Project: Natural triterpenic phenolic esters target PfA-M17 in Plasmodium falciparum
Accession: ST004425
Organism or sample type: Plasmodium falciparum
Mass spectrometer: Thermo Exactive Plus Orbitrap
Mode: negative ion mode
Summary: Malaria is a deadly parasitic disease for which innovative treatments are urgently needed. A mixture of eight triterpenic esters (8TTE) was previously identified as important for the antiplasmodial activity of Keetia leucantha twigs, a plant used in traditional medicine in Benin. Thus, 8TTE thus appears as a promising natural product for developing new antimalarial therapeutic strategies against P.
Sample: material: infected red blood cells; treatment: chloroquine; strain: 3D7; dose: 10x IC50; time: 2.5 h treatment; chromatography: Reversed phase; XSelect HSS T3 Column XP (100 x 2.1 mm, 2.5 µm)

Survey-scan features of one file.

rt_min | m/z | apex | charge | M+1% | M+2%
0.05 | 141.016 | 3.2e6 | - | - | -
0.06 | 96.969 | 7.1e5 | - | - | -
0.07 | 232.974 | 5.5e5 | 1 | 8 | -
0.07 | 287.888 | 3.1e5 | - | - | -
0.08 | 87.044 | 3.2e6 | - | - | -
0.10 | 87.044 | 3.7e6 | - | - | -
0.12 | 87.045 | 3.6e6 | - | - | -
0.13 | 208.911 | 8.5e5 | 1 | 3 | -
0.13 | 257.877 | 4.2e5 | - | - | -
0.14 | 217.002 | 3.2e6 | 1 | 7 | 1
0.14 | 234.974 | 5.6e5 | 1 | 7 | 1
0.14 | 418.830 | 5.0e5 | 1 | 6 | 6
0.14 | 160.935 | 3.5e5 | - | - | -
0.15 | 116.928 | 9.0e5 | - | - | -
0.15 | 155.001 | 7.2e5 | - | - | -
0.26 | 96.969 | 6.1e5 | - | - | -
0.39 | 116.928 | 9.0e5 | - | - | -
0.52 | 116.928 | 9.7e5 | - | - | -
0.52 | 96.969 | 5.9e5 | - | - | -
0.55 | 155.001 | 8.2e5 | - | - | -
0.59 | 155.001 | 7.7e5 | - | - | -
0.67 | 116.928 | 1.1e6 | - | - | -
0.68 | 217.002 | 2.7e6 | - | - | -
0.73 | 116.928 | 1.1e6 | - | - | -
0.77 | 155.001 | 7.8e5 | - | - | -
0.78 | 96.969 | 5.1e5 | - | - | -
0.79 | 217.002 | 2.7e6 | - | - | -
0.81 | 96.969 | 5.8e5 | - | - | -
0.81 | 249.977 | 4.9e5 | - | - | -
0.83 | 155.001 | 7.6e5 | - | - | -
0.83 | 96.969 | 5.6e5 | - | - | -
0.87 | 142.019 | 3.4e5 | - | - | -
0.88 | 201.024 | 1.5e6 | 1 | 6 | 14
0.88 | 116.928 | 1.2e6 | - | - | -
0.89 | 299.004 | 5.7e5 | - | - | -
0.90 | 169.047 | 6.1e5 | - | - | -
0.90 | 283.027 | 3.7e5 | 1 | 12 | 15
0.90 | 178.972 | 3.5e5 | - | - | -
0.91 | 141.013 | 5.7e5 | - | - | -
0.92 | 142.019 | 3.7e6 | 1 | 2 | -
0.94 | 169.047 | 8.0e5 | - | - | -
0.94 | 551.029 | 3.5e6 | 1 | 16 | 4
0.94 | 715.034 | 1.2e6 | 1 | 20 | 7
0.95 | 320.995 | 3.7e6 | 1 | 9 | 8
0.95 | 156.990 | 3.3e6 | 1 | 5 | 8
0.95 | 402.998 | 2.5e6 | 1 | 11 | 7
0.95 | 633.032 | 1.9e6 | 1 | 16 | 4
0.95 | 485.001 | 1.6e6 | 1 | 12 | 6
0.95 | 238.993 | 1.5e6 | 1 | 8 | 7
0.95 | 567.003 | 1.1e6 | 1 | 16 | 7
0.95 | 649.006 | 7.9e5 | 1 | 16 | 5
0.95 | 731.008 | 6.0e5 | 1 | 20 | 7
0.95 | 797.037 | 5.9e5 | 1 | 25 | 7
1.03 | 201.024 | 3.5e5 | - | - | -
1.08 | 155.001 | 6.3e5 | - | - | -
1.08 | 299.004 | 5.6e5 | 1 | 9 | -
1.08 | 96.969 | 4.6e5 | - | - | -
1.08 | 178.972 | 3.6e5 | - | - | -
1.11 | 96.969 | 4.8e5 | - | - | -
1.13 | 217.002 | 2.1e6 | - | - | -
1.17 | 116.928 | 1.3e6 | - | - | -
1.24 | 116.928 | 1.4e6 | - | - | -
1.24 | 96.969 | 5.5e5 | - | - | -
1.30 | 131.045 | 7.6e5 | 1 | 5 | -
1.32 | 155.001 | 9.6e5 | 1 | 3 | -
1.33 | 131.045 | 8.1e5 | 1 | 5 | -
1.33 | 227.064 | 3.7e5 | 1 | 8 | -
1.34 | 145.061 | 2.2e6 | 1 | 6 | 1
1.35 | 89.024 | 3.2e5 | - | - | -
1.37 | 239.076 | 1.5e6 | 1 | 10 | 2
1.37 | 119.034 | 4.0e5 | - | - | -
1.38 | 179.055 | 2.4e6 | 1 | 7 | 1
1.38 | 319.093 | 1.9e6 | 1 | 11 | 4
1.38 | 417.153 | 1.2e6 | 1 | 16 | 4
1.38 | 215.032 | 1.0e6 | 1 | 6 | 32
1.38 | 475.188 | 8.9e5 | 1 | 15 | 7
1.38 | 497.170 | 4.5e5 | 1 | 15 | 8
1.38 | 89.024 | 3.8e5 | - | - | -
1.44 | 96.969 | 4.9e5 | - | - | -
1.47 | 155.001 | 7.7e5 | - | - | -
1.47 | 168.042 | 3.7e5 | - | - | -
1.50 | 160.934 | 3.9e5 | - | - | -
1.52 | 242.078 | 2.6e6 | 1 | 8 | 1
1.52 | 96.969 | 5.1e5 | - | - | -
1.53 | 168.042 | 6.0e5 | - | - | -
1.53 | 140.011 | 3.5e5 | - | - | -
1.54 | 155.001 | 8.1e5 | - | - | -
1.55 | 87.044 | 3.7e6 | - | - | -
1.72 | 217.002 | 2.6e6 | - | - | -
1.72 | 116.928 | 1.5e6 | - | - | -
1.72 | 234.974 | 4.8e5 | - | - | -
1.73 | 96.969 | 5.2e5 | - | - | -
1.77 | 116.928 | 1.4e6 | - | - | -
1.78 | 96.969 | 4.8e5 | - | - | -
1.84 | 217.002 | 2.5e6 | - | - | -
1.84 | 96.969 | 5.4e5 | - | - | -
1.85 | 155.001 | 8.7e5 | - | - | -
1.86 | 96.969 | 5.0e5 | - | - | -
1.94 | 217.002 | 2.5e6 | - | - | -
1.94 | 116.928 | 1.4e6 | - | - | -
1.94 | 208.911 | 6.2e5 | - | - | -
1.94 | 249.977 | 6.1e5 | - | - | -
1.94 | 160.935 | 3.8e5 | - | - | -
1.94 | 257.877 | 3.7e5 | - | - | -
2.04 | 234.974 | 4.5e5 | - | - | -
2.06 | 96.969 | 5.0e5 | - | - | -
2.09 | 155.001 | 8.7e5 | - | - | -
2.10 | 116.928 | 1.5e6 | - | - | -
2.11 | 155.001 | 8.3e5 | - | - | -
2.12 | 217.002 | 2.6e6 | - | - | -
2.13 | 208.911 | 7.2e5 | - | - | -
2.13 | 257.877 | 4.4e5 | - | - | -
2.18 | 155.001 | 7.9e5 | - | - | -
2.21 | 96.969 | 5.0e5 | - | - | -
2.24 | 116.928 | 1.6e6 | - | - | -
2.35 | 223.019 | 7.2e5 | - | - | -
2.36 | 116.928 | 1.6e6 | - | - | -
2.39 | 158.938 | 3.9e5 | - | - | -
2.40 | 155.001 | 7.8e5 | - | - | -
2.41 | 160.935 | 3.5e5 | - | - | -
2.44 | 87.045 | 3.7e6 | - | - | -
2.45 | 96.969 | 4.9e5 | - | - | -
2.50 | 130.087 | 4.1e5 | - | - | -
2.54 | 116.928 | 1.5e6 | - | - | -
2.55 | 130.087 | 1.0e6 | 1 | 6 | -
2.56 | 96.969 | 5.0e5 | - | - | -
2.58 | 130.087 | 9.9e5 | 1 | 7 | -
2.68 | 116.928 | 1.5e6 | - | - | -
2.75 | 96.969 | 4.9e5 | - | - | -
2.75 | 234.974 | 3.9e5 | - | - | -
2.76 | 130.087 | 1.2e6 | 1 | 7 | -
2.79 | 155.001 | 8.3e5 | - | - | -
2.85 | 96.969 | 4.9e5 | - | - | -
2.85 | 180.066 | 3.9e5 | - | - | -
2.93 | 116.928 | 1.3e6 | - | - | -
3.00 | 87.045 | 3.7e6 | - | - | -
3.09 | 217.002 | 2.5e6 | - | - | -
3.09 | 96.969 | 4.8e5 | - | - | -
3.09 | 234.974 | 4.0e5 | - | - | -
3.11 | 116.928 | 1.3e6 | - | - | -
3.14 | 87.045 | 3.7e6 | - | - | -
3.17 | 96.969 | 4.6e5 | - | - | -
3.19 | 87.045 | 3.5e6 | - | - | -
3.26 | 96.969 | 4.7e5 | - | - | -
3.27 | 155.001 | 8.4e5 | - | - | -
3.28 | 116.928 | 1.3e6 | - | - | -
3.30 | 155.001 | 8.7e5 | - | - | -
3.40 | 87.045 | 3.7e6 | - | - | -
3.40 | 116.928 | 1.2e6 | - | - | -
3.49 | 87.045 | 3.6e6 | - | - | -
3.50 | 87.044 | 3.7e6 | - | - | -
3.51 | 116.928 | 1.1e6 | - | - | -
3.52 | 87.044 | 3.7e6 | - | - | -
3.55 | 87.044 | 3.7e6 | - | - | -
3.55 | 155.001 | 8.2e5 | - | - | -
3.61 | 116.928 | 1.1e6 | - | - | -
3.64 | 146.045 | 1.9e6 | - | - | -
3.65 | 96.969 | 4.4e5 | - | - | -
3.66 | 87.045 | 3.4e6 | - | - | -
3.69 | 87.044 | 3.7e6 | - | - | -
3.70 | 116.928 | 1.1e6 | - | - | -
3.71 | 87.044 | 3.6e6 | - | - | -
3.72 | 228.048 | 5.1e5 | - | - | -
3.75 | 128.035 | 3.2e5 | 1 | 5 | -
3.76 | 87.044 | 3.6e6 | - | - | -
3.81 | 116.928 | 1.0e6 | - | - | -
3.82 | 87.044 | 3.7e6 | - | - | -
3.82 | 155.001 | 8.4e5 | - | - | -
3.86 | 87.044 | 3.6e6 | - | - | -
3.88 | 87.044 | 3.5e6 | - | - | -
3.90 | 146.045 | 1.2e6 | - | - | -
3.92 | 87.045 | 3.4e6 | - | - | -
3.96 | 87.044 | 3.7e6 | - | - | -
3.96 | 155.001 | 8.7e5 | - | - | -
4.03 | 87.045 | 3.7e6 | - | - | -
4.05 | 132.029 | 3.2e5 | - | - | -
4.06 | 87.044 | 3.6e6 | - | - | -
4.08 | 155.001 | 8.2e5 | - | - | -
4.10 | 96.969 | 4.3e5 | - | - | -
4.12 | 217.002 | 2.4e6 | - | - | -
4.15 | 87.044 | 3.6e6 | - | - | -
4.16 | 132.029 | 1.4e6 | 1 | 5 | 1
4.16 | 96.969 | 4.1e5 | - | - | -
4.18 | 132.030 | 1.4e6 | 1 | 5 | 1
4.18 | 155.001 | 8.2e5 | - | - | -
4.21 | 87.045 | 3.8e6 | - | - | -
4.23 | 87.044 | 3.6e6 | - | - | -
4.27 | 87.044 | 3.6e6 | - | - | -
4.27 | 116.928 | 8.0e5 | - | - | -
4.30 | 87.044 | 3.6e6 | - | - | -
4.32 | 87.045 | 3.4e6 | - | - | -
4.33 | 87.045 | 3.5e6 | - | - | -
4.33 | 96.969 | 4.5e5 | - | - | -
4.38 | 155.001 | 8.4e5 | - | - | -
4.39 | 87.044 | 3.7e6 | - | - | -
4.39 | 217.002 | 2.4e6 | - | - | -
4.42 | 87.044 | 3.7e6 | - | - | -
4.42 | 96.969 | 4.5e5 | - | - | -
4.46 | 87.044 | 3.6e6 | - | - | -
4.48 | 116.928 | 7.5e5 | - | - | -
